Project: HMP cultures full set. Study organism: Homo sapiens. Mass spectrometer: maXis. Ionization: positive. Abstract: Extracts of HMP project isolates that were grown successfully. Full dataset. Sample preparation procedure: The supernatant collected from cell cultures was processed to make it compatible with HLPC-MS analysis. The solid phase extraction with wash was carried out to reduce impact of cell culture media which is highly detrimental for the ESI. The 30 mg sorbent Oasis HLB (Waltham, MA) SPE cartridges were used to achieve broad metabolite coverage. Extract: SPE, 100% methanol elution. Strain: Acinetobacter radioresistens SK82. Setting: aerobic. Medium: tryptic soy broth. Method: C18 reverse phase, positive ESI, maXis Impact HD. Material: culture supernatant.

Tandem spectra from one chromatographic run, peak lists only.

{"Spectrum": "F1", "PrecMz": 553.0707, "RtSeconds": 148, "productMz": [166.9987,183.0588,184.0180,194.9808,211.0414,211.9999,229.0438,239.0235,308.9969,325.0316,326.0180,343.0340,440.0409,553.0710], "h": [8,7,7,5,9,14,39,5,12,20,6,10,16,100]}

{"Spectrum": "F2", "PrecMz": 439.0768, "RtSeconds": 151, "productMz": [86.0471,98.0049,120.0169,125.9881,183.0571,211.0389,212.0396,229.0411,230.0426,326.0473,327.0507,439.0770], "h": [20,7,5,8,38,61,6,61,7,100,16,36]}

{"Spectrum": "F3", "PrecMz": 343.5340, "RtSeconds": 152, "productMz": [86.0478,112.0259,127.0195,142.0236,155.0031,156.0143,169.0219,186.0409,197.0031,214.0232,217.0244,229.0414,230.0429,311.0304], "h": [13,30,17,28,17,18,27,28,13,47,10,100,14,10]}

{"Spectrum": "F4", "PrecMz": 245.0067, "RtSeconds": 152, "productMz": [86.0472,98.0069,102.9944,120.0167,126.0115,130.9801,152.9860,153.9944,172.0238,217.0222,245.0071], "h": [3,4,2,25,2,3,3,37,5,8,100]}

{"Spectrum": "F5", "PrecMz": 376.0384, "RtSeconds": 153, "productMz": [86.0465,120.0165,217.0247,229.0405,230.0431,245.0062,376.0386], "h": [5,35,19,100,10,20,30]}

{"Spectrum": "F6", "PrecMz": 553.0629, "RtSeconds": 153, "productMz": [86.0466,155.0387,200.0385,228.0200,229.0405,325.0269,326.0470,327.0495], "h": [5,4,12,6,28,5,100,16]}

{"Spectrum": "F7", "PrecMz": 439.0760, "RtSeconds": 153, "productMz": [86.0469,98.0056,116.0083,125.9881,183.0565,184.0590,211.0384,212.0418,229.0403,230.0433,324.0687,325.0707,326.0475,439.0758], "h": [40,5,23,4,54,5,100,9,36,4,60,9,32,80]}

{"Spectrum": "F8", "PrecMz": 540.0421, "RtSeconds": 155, "productMz": [86.0470,125.9873,141.0282,155.0380,183.0208,183.0565,200.0383,211.0373,215.0309,216.0334,228.0205,308.0437,316.0292,427.0458], "h": [24,6,10,15,7,18,67,9,100,11,18,10,8,7]}

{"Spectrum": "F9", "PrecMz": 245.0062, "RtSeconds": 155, "productMz": [98.0050,120.0161,130.9792,152.9839,153.9937,154.9995,172.0239,217.0234,245.0063], "h": [7,44,2,2,31,2,3,7,100]}

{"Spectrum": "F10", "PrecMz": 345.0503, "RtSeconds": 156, "productMz": [86.0465,110.0112,111.0135,116.0080,137.9943,165.9759,178.0429,183.0564,217.0422,223.0433,229.0401,230.0420,251.0249,252.0273], "h": [20,100,5,20,6,10,33,6,6,44,54,6,65,10]}

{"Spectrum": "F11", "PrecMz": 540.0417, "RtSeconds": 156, "productMz": [86.0471,155.0373,183.0198,183.0555,195.0144,200.0384,211.0371,215.0311,216.0344,228.0208,308.0446,316.0291,409.0424,427.0450], "h": [23,15,9,19,9,60,9,100,12,20,9,10,8,8]}

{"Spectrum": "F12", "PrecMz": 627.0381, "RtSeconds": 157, "productMz": [120.0160,127.0185,155.0006,217.0241,229.0393,230.0416,245.0053,286.0331,383.0386,384.0411,399.0044,530.0349,627.0383], "h": [8,18,31,20,61,7,9,20,100,19,6,6,94]}

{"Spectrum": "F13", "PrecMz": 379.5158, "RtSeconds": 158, "productMz": [83.9948,101.9971,118.0206,120.0140,143.0410,171.0233,199.0052,217.0227,226.9867,229.0005,244.0047,245.0034,268.0285,344.0065], "h": [30,53,99,38,52,53,34,100,74,35,26,67,51,92]}

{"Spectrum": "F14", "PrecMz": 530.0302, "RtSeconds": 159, "productMz": [120.0149,127.0175,154.9997,229.0377,230.0399,301.9971,376.0334,399.0024,530.0298], "h": [5,16,19,100,12,11,8,4,17]}

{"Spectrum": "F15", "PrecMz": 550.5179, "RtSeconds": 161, "productMz": [120.0158,127.0183,136.0038,155.0004,183.0548,212.9799,217.0238,229.9973,230.9995,235.0253,245.0050,263.0076,337.0545,365.0365], "h": [7,6,32,19,11,8,15,100,10,16,10,8,13,20]}

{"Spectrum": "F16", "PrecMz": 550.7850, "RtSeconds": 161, "productMz": [120.0736,127.0798,136.0694,155.0757,183.1439,213.0820,217.1283,230.1091,231.1114,235.1389,245.1244,263.1349,337.2192,365.2130], "h": [7,5,27,17,9,8,14,100,11,18,9,8,12,18]}

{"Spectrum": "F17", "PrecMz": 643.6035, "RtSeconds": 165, "productMz": [86.0574,120.0301,178.0640,199.0324,216.0377,217.0496,227.0151,244.0352,342.0521,344.0512,345.0509,455.0945,583.1022,584.1069], "h": [15,18,17,15,20,16,26,14,20,100,15,13,40,14]}

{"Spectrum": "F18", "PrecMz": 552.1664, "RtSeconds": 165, "productMz": [86.0566,183.0769,211.0624,212.0656,229.0662,230.0701,324.1049,342.1086,439.1261,552.1670], "h": [15,26,35,6,100,10,31,14,8,96]}

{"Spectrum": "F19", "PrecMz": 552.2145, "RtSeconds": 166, "productMz": [86.0645,98.0253,183.0930,211.0806,229.0860,230.0890,244.0553,245.0427,324.1337,325.1353,326.1100,342.1394,439.1615,552.2145], "h": [21,4,26,34,100,11,5,6,32,5,4,13,10,84]}

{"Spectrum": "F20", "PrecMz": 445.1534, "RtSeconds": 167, "productMz": [86.0711,116.0415,120.0503,127.0570,136.0428,137.0460,155.0459,217.0860,229.1048,235.0943,245.0764,263.0836,383.1511,399.1227], "h": [13,11,14,10,100,11,24,37,51,50,13,17,59,25]}

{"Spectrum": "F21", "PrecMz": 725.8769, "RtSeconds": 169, "productMz": [86.0865,120.0711,169.1255,195.1016,197.1192,217.1246,229.1458,245.1047,246.1068,296.1842,342.1693,583.3045,624.3502,625.3524], "h": [13,12,17,11,22,18,15,100,16,16,17,13,26,10]}

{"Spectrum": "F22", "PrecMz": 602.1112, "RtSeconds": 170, "productMz": [116.0360,120.0443,144.0615,167.0355,217.0752,229.0929,245.0618,263.0706,340.0441,360.0989,361.1033,459.0874,487.0736,583.1724], "h": [65,25,24,38,80,29,44,22,63,100,20,39,23,16]}

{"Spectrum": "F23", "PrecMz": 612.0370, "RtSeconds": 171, "productMz": [120.0137,171.0571,173.9727,199.0026,199.0386,217.0199,226.9833,228.9967,244.9936,298.0567,342.0035,344.0034,345.0067,583.0205], "h": [28,55,22,23,89,35,31,21,35,21,34,100,19,41]}

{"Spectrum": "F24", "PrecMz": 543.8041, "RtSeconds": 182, "productMz": [86.0893,116.0656,120.0497,120.0759,183.1426,211.1452,217.1054,229.1502,233.1388,245.1079,261.1330,313.1922,376.2269,533.2565], "h": [12,100,24,7,7,6,7,29,20,13,10,6,7,7]}

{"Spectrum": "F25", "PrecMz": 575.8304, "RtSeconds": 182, "productMz": [86.0908,98.0908,116.0652,120.0762,195.1071,197.1643,199.1053,217.1346,225.1593,227.1015,245.1125,342.1839,344.1829,455.2654], "h": [35,34,26,35,20,49,32,18,32,32,31,31,100,27]}

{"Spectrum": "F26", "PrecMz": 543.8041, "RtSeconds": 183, "productMz": [86.0898,116.0654,117.0698,120.0508,217.1097,227.1168,229.1539,230.1548,233.1388,245.1013,255.1135,261.1328,358.1868,473.2726], "h": [11,100,6,30,5,6,39,7,39,8,11,15,7,8]}

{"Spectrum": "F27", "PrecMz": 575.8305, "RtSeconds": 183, "productMz": [86.0895,98.0897,116.0647,120.0757,197.1624,217.1313,225.1582,227.1026,229.1547,245.1243,342.1833,344.1813,455.2692,474.7450], "h": [35,19,28,43,41,47,22,33,34,28,45,100,32,20]}

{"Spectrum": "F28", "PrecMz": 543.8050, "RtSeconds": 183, "productMz": [86.0896,116.0658,117.0691,120.0504,120.0748,229.1538,230.1543,233.1386,234.1411,245.1035,261.1311,337.1601,533.2488], "h": [8,100,8,27,4,30,7,30,5,6,9,4,5]}

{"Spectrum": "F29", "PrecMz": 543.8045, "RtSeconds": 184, "productMz": [86.0893,116.0652,120.0503,152.0655,180.0983,217.1111,223.1418,229.1538,233.1390,245.1123,251.1391,261.1286,279.1318,358.1872], "h": [19,100,21,8,13,7,28,50,31,8,27,8,14,8]}

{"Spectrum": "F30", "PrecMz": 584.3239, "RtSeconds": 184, "productMz": [86.0900,116.0650,146.0304,164.0422,183.1479,211.1430,229.1585,231.1231,259.1184,263.1372,326.2059,342.1815,356.1714,360.1914], "h": [18,45,33,48,77,96,25,100,54,23,79,20,57,48]}

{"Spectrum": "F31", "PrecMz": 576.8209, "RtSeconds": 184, "productMz": [86.0887,116.0667,120.0760,215.1362,217.1328,227.1009,229.1535,230.1109,342.1795,344.1838,360.1913,455.2683,474.7440,475.2494], "h": [34,79,87,49,59,74,91,37,48,100,31,33,51,31]}

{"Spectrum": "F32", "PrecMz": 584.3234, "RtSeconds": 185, "productMz": [86.0886,116.0641,118.0802,146.0316,164.0427,183.1456,211.1417,229.1544,231.1229,259.1197,263.1367,326.2064,356.1712,360.1906], "h": [34,62,21,71,71,78,96,60,100,46,27,100,48,92]}

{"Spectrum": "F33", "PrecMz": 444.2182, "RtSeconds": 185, "productMz": [86.0893,87.0208,116.0655,120.0770,130.0454,138.0847,188.0678,215.1407,216.0672,229.1532,230.1568,251.1341,313.1222,444.2152], "h": [10,8,10,8,8,7,8,9,8,100,12,12,14,7]}

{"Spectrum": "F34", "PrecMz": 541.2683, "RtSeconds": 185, "productMz": [116.0639,120.0741,152.0658,154.1191,180.1007,195.1505,223.1434,229.1547,233.1369,251.1373,279.1333,376.1786,539.2429,541.2738], "h": [40,10,34,22,61,14,100,17,16,73,67,11,11,16]}

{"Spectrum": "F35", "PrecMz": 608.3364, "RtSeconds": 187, "productMz": [86.0902,206.0793,215.1390,224.0896,229.1539,244.1283,245.1128,251.1026,259.1560,263.1003,319.1678,336.1923,337.1915,364.1882], "h": [26,63,73,31,25,33,29,89,23,27,41,100,28,53]}

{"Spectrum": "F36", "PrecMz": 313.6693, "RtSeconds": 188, "productMz": [86.0904,116.0658,160.0479,178.0593,179.0620,183.1496,200.1636,205.0703,206.0544,273.1349,274.1381,277.2151,301.1303,302.1314], "h": [19,79,11,89,6,8,8,8,58,100,19,6,53,11]}

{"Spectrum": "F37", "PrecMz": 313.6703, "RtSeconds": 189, "productMz": [86.0894,116.0656,117.0676,160.0486,178.0586,179.0612,205.0722,206.0542,273.1350,274.1408,277.2187,295.2242,301.1293,302.1309], "h": [24,77,9,14,94,10,8,63,100,12,11,7,55,8]}

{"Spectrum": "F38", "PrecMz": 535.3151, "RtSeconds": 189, "productMz": [180.1003,182.1171,194.1172,196.1692,215.1395,229.1564,237.1943,244.1272,265.1920,266.1960,293.1879,294.1898,321.1829,535.3176], "h": [58,14,14,17,9,10,18,9,43,11,100,18,28,15]}

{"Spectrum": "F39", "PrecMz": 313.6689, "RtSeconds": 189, "productMz": [86.0896,111.0743,116.0651,160.0461,178.0585,179.0642,186.0980,188.0436,200.1671,206.0552,273.1342,274.1367,301.1296,302.1326], "h": [16,7,63,8,64,8,8,16,21,41,100,19,44,12]}

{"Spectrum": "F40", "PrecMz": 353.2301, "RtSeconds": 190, "productMz": [86.0894,123.1165,125.0615,135.0502,162.0546,169.0980,179.1146,204.0565,207.1561,292.1216,293.3434,335.2388,351.2139,353.2316], "h": [5,3,4,3,4,4,7,3,4,4,4,4,20,100]}

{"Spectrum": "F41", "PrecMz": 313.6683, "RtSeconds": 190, "productMz": [81.0246,86.0870,116.0634,132.0429,132.0916,160.0482,178.0557,189.1111,198.1464,200.1622,206.0515,273.1304,301.1285,312.1520], "h": [17,39,52,19,22,30,40,16,33,74,36,86,100,18]}

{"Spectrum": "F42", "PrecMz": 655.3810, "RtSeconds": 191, "productMz": [86.0895,120.0749,130.0604,183.1445,229.1521,230.1608,244.1269,245.1140,302.1876,326.2071,327.2125,330.1801,344.1786,440.2494], "h": [14,6,18,5,38,5,14,9,9,100,26,17,6,6]}

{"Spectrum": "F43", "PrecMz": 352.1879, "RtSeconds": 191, "productMz": [84.0383,123.0518,124.0673,179.1154,180.1151,184.0581,194.1149,207.1135,211.1452,235.1056,237.0981,279.2096,307.1992,352.1890], "h": [7,11,7,78,4,4,22,5,4,100,5,4,7,48]}

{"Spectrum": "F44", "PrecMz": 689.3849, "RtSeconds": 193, "productMz": [86.0894,183.1478,229.1537,244.1262,249.1577,251.1012,252.1043,319.1624,326.2080,327.2091,336.1933,364.1839,541.2584,687.3701], "h": [11,9,62,19,9,36,10,8,100,13,17,19,9,11]}

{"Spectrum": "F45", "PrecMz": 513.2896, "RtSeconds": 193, "productMz": [109.0668,130.0616,171.1434,195.1109,199.1388,213.1212,215.1356,229.1540,230.1581,245.1116,255.1102,257.1216,342.1820,486.2696], "h": [21,18,44,19,20,30,47,66,17,100,40,22,23,18]}

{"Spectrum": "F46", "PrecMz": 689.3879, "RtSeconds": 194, "productMz": [86.0899,224.0882,229.1531,230.1110,244.1287,251.1011,252.1081,319.1663,326.2079,327.2069,336.1885,344.1826,364.1856,687.3721], "h": [7,7,43,6,8,26,8,10,100,13,18,6,26,14]}

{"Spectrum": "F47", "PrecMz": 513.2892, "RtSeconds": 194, "productMz": [84.0361,86.0888,109.0710,116.0618,120.0749,174.1241,195.1085,213.1222,215.1365,227.1126,229.1520,245.1138,255.1111,284.1373], "h": [22,31,32,36,38,26,26,32,57,41,100,73,53,23]}

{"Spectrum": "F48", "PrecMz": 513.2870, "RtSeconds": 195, "productMz": [84.0376,86.0892,116.0684,130.0626,166.0842,199.1001,217.1306,227.1157,229.1539,230.1576,245.1134,246.1140,342.1789,513.2847], "h": [34,40,20,26,20,28,37,28,45,23,100,32,23,25]}

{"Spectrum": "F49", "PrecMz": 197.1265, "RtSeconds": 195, "productMz": [85.0587,98.0550,124.1134,128.9472,153.0550,154.0710,157.0836,169.1290,170.1321,172.0806,175.9848,197.1259], "h": [5,8,5,6,6,14,4,15,3,4,4,100]}

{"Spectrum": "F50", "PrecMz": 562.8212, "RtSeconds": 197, "productMz": [86.0904,118.0819,171.1459,195.1076,199.1042,199.1405,217.1321,227.1008,229.1539,245.1249,340.6890,344.1868,391.7204,405.7210], "h": [33,33,50,28,36,25,28,32,25,48,33,100,22,29]}

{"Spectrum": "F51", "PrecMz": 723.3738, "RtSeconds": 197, "productMz": [86.0907,183.1435,229.1527,240.0659,244.1323,245.1170,258.0761,285.0842,297.0878,326.2068,327.2109,370.1799,398.1731,583.3221], "h": [14,11,49,11,18,15,19,36,14,100,26,24,33,14]}

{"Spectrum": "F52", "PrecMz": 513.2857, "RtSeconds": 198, "productMz": [84.0333,86.0904,167.1152,171.1491,181.0946,194.1160,204.1468,217.1323,227.1177,229.1500,244.1310,245.1104,255.1107,455.2625], "h": [26,27,28,23,23,22,22,45,41,25,21,100,30,42]}

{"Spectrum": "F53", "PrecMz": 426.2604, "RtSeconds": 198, "productMz": [86.0889,184.1275,215.1370,216.1395,309.1792,310.1891,424.2305], "h": [10,4,100,11,16,4,7]}

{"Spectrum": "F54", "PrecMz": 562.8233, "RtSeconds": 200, "productMz": [86.0914,101.0650,118.0813,171.1461,195.1126,217.1271,227.1027,229.1249,229.1514,246.1331,296.1978,341.1891,344.1806,455.2678], "h": [26,24,36,45,18,25,41,22,17,20,18,18,100,31]}

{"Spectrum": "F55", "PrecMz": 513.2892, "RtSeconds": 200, "productMz": [86.0890,120.0778,147.0166,212.1237,227.1026,229.1488,230.1131,232.1177,245.1147,246.1189,254.2141,255.1178,396.1973,459.6883], "h": [38,27,19,21,36,28,61,20,100,26,26,30,19,19]}

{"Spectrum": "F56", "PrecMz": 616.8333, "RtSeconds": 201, "productMz": [86.0897,118.0812,180.0998,199.1055,223.1832,229.1176,229.1556,245.1193,251.1737,279.1716,280.1765,344.1849,345.1826,608.7861], "h": [38,29,64,23,24,23,53,27,36,100,26,62,32,23]}

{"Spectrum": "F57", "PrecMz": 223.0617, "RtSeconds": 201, "productMz": [112.9390,151.0154,157.9606,189.0719,194.0626,196.9729,199.0495,209.0027,209.1210,210.0068], "h": [43,32,51,72,70,55,53,100,57,38]}

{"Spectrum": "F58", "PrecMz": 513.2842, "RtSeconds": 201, "productMz": [86.0902,120.0788,171.1445,183.1462,195.1084,199.1411,236.0976,245.1156,246.1151,251.1759,295.1624,345.1832,414.2173,511.2228], "h": [30,21,50,29,24,31,20,100,24,17,17,19,17,25]}

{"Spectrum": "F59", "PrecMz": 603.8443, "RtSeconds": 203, "productMz": [86.0894,120.0765,154.1194,182.1148,227.0995,229.1242,229.1517,230.1159,245.1244,246.1702,253.1908,343.1926,344.1791,428.2668], "h": [67,29,98,56,30,29,61,34,54,29,26,28,100,28]}

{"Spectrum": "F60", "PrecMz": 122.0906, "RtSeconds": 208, "productMz": [100.0178,105.0652,106.0625,106.9700,122.0934], "h": [20,100,15,10,10]}

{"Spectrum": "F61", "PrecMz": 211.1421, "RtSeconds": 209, "productMz": [86.0893,95.0585,98.0565,114.0844,139.0861,154.0683,155.1509,156.1451,183.1516,184.0013,185.1304,189.9913,190.0686,211.1416], "h": [13,3,4,3,4,8,4,8,15,3,3,3,3,100]}

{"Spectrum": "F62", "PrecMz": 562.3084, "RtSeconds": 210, "productMz": [84.0386,118.0832,199.1059,199.1416,217.1309,227.1049,229.1527,295.1635,340.6859,344.1779,345.1769,365.2033,455.2685,486.2706], "h": [37,43,42,33,51,79,31,55,26,100,37,29,38,50]}

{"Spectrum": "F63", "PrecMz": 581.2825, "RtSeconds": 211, "productMz": [116.0686,120.0753,224.0514,229.1556,275.1262,299.0985,344.1928,482.7142,531.7447,532.2463,532.7385,572.7582,579.2772,581.2794], "h": [3,4,3,4,3,3,3,4,17,11,5,7,3,100]}

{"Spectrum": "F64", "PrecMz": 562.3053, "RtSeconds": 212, "productMz": [116.0689,118.0818,195.1084,199.1079,217.1274,227.1029,229.1518,245.1248,292.1657,295.1632,341.1919,344.1800,455.2590,486.2664], "h": [42,38,37,36,72,66,55,52,49,65,42,100,38,39]}

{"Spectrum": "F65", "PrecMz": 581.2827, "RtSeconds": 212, "productMz": [112.0795,129.0962,142.0623,200.0799,221.1289,291.1037,301.0669,303.0901,337.1408,409.6828,427.1254,531.7475,533.2550,581.2882], "h": [11,14,14,11,12,19,17,11,13,11,13,12,12,100]}

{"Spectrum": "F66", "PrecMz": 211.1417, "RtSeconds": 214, "productMz": [81.0618,86.0864,93.0133,98.0372,98.0543,138.1306,147.9827,150.9306,154.0716,166.1378,183.1507,184.1460,195.0786,211.1438], "h": [3,12,3,4,15,7,2,4,7,4,6,3,6,100]}

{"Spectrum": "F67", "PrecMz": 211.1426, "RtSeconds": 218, "productMz": [79.0456,86.0901,98.0524,109.0977,110.0545,110.0677,138.1198,154.0625,166.0974,166.1200,168.0243,169.0716,183.1436,211.1410], "h": [3,25,5,2,3,3,3,4,3,2,3,4,22,100]}

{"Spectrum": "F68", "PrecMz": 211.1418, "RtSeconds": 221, "productMz": [86.0888,87.0934,90.8956,97.9922,114.0848,138.1229,167.1244,168.1343,177.0388,183.1457,187.9654,205.0526,206.0083,211.1426], "h": [38,4,4,4,6,12,4,5,4,15,6,6,5,100]}

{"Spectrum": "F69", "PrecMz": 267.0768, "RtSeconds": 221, "productMz": [82.0591,121.1024,136.0582,149.1063,191.0569,195.0144,203.0745,210.1486,218.9232,233.1349,253.1177,259.1225,260.1813,267.0770], "h": [11,10,9,11,10,9,14,12,9,19,9,9,11,100]}

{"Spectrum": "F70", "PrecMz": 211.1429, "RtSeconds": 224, "productMz": [86.0893,98.0525,102.9658,114.0815,127.0789,158.0437,167.9643,176.0452,183.1353,183.1638,189.0611,195.9946,206.0606,211.1407], "h": [24,16,3,4,3,3,5,4,5,7,5,4,5,100]}

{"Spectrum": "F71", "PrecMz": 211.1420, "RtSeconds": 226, "productMz": [83.0554,86.0877,98.0554,114.0838,140.1393,141.0983,147.9499,154.0690,155.1442,166.1189,167.0219,183.1487,192.0178,211.1427], "h": [4,9,4,4,4,4,5,4,3,3,3,11,4,100]}

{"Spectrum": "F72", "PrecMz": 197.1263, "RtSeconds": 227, "productMz": [98.0515,121.0019,124.1108,142.1307,145.0443,154.0706,169.1229,170.1327,174.0087,197.1264], "h": [19,9,6,5,7,14,21,8,7,100]}

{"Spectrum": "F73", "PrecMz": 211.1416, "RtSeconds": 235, "productMz": [86.0893,98.0554,106.9544,138.1231,154.0687,162.0009,183.1433,183.2379,184.1480,186.0398,189.0405,195.1210,200.9711,211.1415], "h": [10,11,3,10,9,3,3,4,4,3,3,4,2,100]}

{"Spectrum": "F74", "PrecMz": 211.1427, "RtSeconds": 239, "productMz": [83.9239,86.0901,87.0910,98.0546,102.9592,114.0791,138.1204,149.9453,153.0570,154.0744,156.1553,166.1095,183.1466,211.1414], "h": [3,13,3,5,4,3,10,4,3,6,6,3,11,100]}

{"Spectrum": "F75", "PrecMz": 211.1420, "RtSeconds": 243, "productMz": [86.0871,98.0542,110.0474,113.0308,114.0878,122.8666,136.0981,154.0703,164.1157,169.0741,183.1466,193.0955,194.1226,211.1435], "h": [5,4,3,4,3,3,4,11,3,3,13,3,6,100]}

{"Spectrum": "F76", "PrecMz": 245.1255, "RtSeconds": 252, "productMz": [103.0463,120.0773,132.0972,137.0565,152.0184,154.0723,181.0953,182.0961,199.1240,200.9606,217.1237,234.1225,240.0546,245.1236], "h": [8,9,9,10,11,18,100,20,9,9,8,15,9,13]}

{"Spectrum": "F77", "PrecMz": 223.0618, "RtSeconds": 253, "productMz": [95.0782,136.0665,160.9825,175.1127,177.0486,178.0578,178.0820,186.0872,198.9635,200.9666,207.0083,207.0283,209.0041,223.0617], "h": [20,17,14,23,16,15,20,22,21,28,15,30,23,100]}

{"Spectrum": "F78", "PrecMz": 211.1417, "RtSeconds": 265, "productMz": [86.0881,87.0968,88.0427,98.0425,114.0844,138.1212,149.0108,154.0689,155.1510,159.9750,183.0538,183.1443,184.1491,211.1411], "h": [15,4,3,3,6,4,3,4,4,4,3,5,3,100]}

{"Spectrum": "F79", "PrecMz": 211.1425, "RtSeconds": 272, "productMz": [81.0628,86.0880,97.9873,98.0518,114.0847,114.0956,138.1222,147.9450,152.9852,167.1285,171.9042,175.0759,183.0899,211.1403], "h": [4,13,3,9,2,3,3,3,2,4,3,4,3,100]}

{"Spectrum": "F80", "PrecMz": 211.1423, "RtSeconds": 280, "productMz": [82.0930,86.0876,98.0571,139.1194,154.0675,154.9970,155.0899,156.9914,167.0172,183.1454,184.1472,188.9077,194.1161,211.1411], "h": [6,13,5,4,4,4,5,5,6,4,9,5,6,100]}

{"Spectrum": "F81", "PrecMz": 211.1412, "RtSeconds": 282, "productMz": [86.0888,98.0551,114.0737,137.0660,138.1235,143.0927,152.9962,154.0703,156.1497,167.0625,170.0591,183.1451,192.0938,211.1411], "h": [23,3,2,5,7,4,4,14,4,5,2,9,2,100]}

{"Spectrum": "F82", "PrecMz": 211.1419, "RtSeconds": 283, "productMz": [86.0914,98.0527,114.0846,125.1135,127.0808,137.0843,138.1249,154.0701,158.0317,168.0339,177.0527,183.1505,194.1132,211.1426], "h": [28,11,15,5,7,7,8,6,5,5,6,11,6,100]}

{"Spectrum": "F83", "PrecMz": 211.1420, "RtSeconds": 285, "productMz": [86.0902,137.0639,137.1291,154.0695,162.0028,163.9719,165.1313,169.0961,171.1039,183.1490,185.0689,186.9529,211.1426], "h": [21,3,4,9,5,5,4,4,3,11,5,3,100]}

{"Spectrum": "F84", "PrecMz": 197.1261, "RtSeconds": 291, "productMz": [82.9528,98.0534,118.8977,126.9346,129.0593,141.1359,154.0735,164.0048,169.1339,174.9724,177.0030,177.1132,181.1030,197.1246], "h": [3,3,4,4,5,7,7,4,12,3,6,4,4,100]}

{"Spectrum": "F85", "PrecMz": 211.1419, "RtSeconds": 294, "productMz": [86.0900,98.0534,123.0738,127.0774,136.9900,138.1242,154.0684,155.1436,159.0296,179.9670,183.1531,192.8859,194.1113,211.1426], "h": [19,5,5,4,4,10,19,5,5,5,4,5,5,100]}

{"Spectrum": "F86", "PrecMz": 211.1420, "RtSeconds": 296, "productMz": [84.9539,86.0888,114.0880,143.9989,164.0304,165.9847,166.1211,169.0576,170.1848,183.1458,211.1424], "h": [5,12,5,8,4,9,6,5,5,13,100]}

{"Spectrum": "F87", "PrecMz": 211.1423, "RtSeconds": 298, "productMz": [86.0884,98.0482,109.9204,150.0653,154.0710,170.1880,183.1474,185.1088,211.1412], "h": [13,13,3,3,8,4,5,4,100]}

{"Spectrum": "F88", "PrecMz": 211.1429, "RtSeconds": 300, "productMz": [86.0884,98.0027,98.0555,114.0881,130.9306,138.1217,153.0584,154.0593,157.1042,164.0683,171.1129,183.1486,195.0739,211.1414], "h": [15,4,6,3,3,14,5,2,4,5,4,9,3,100]}

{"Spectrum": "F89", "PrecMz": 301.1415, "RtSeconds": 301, "productMz": [86.0879,90.9629,148.8980,171.9945,215.0199,231.9708,232.9180,241.0416,242.0674,259.0371,284.0679,299.0866,299.1570,301.1433], "h": [9,10,9,15,8,8,7,11,8,9,8,8,12,100]}

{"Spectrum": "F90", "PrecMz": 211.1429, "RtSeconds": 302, "productMz": [86.0907,114.0868,139.1297,142.9957,153.0681,154.0743,155.1519,158.9629,172.0836,183.1466,194.9586,197.1235,211.1405], "h": [24,15,7,5,5,9,5,5,6,6,7,8,100]}

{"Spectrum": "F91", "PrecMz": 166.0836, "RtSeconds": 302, "productMz": [84.0712,84.9512,102.9582,120.0770,131.0404,139.1190,143.9952,149.1033,152.0380,161.9739], "h": [8,51,14,100,8,6,10,14,9,5]}
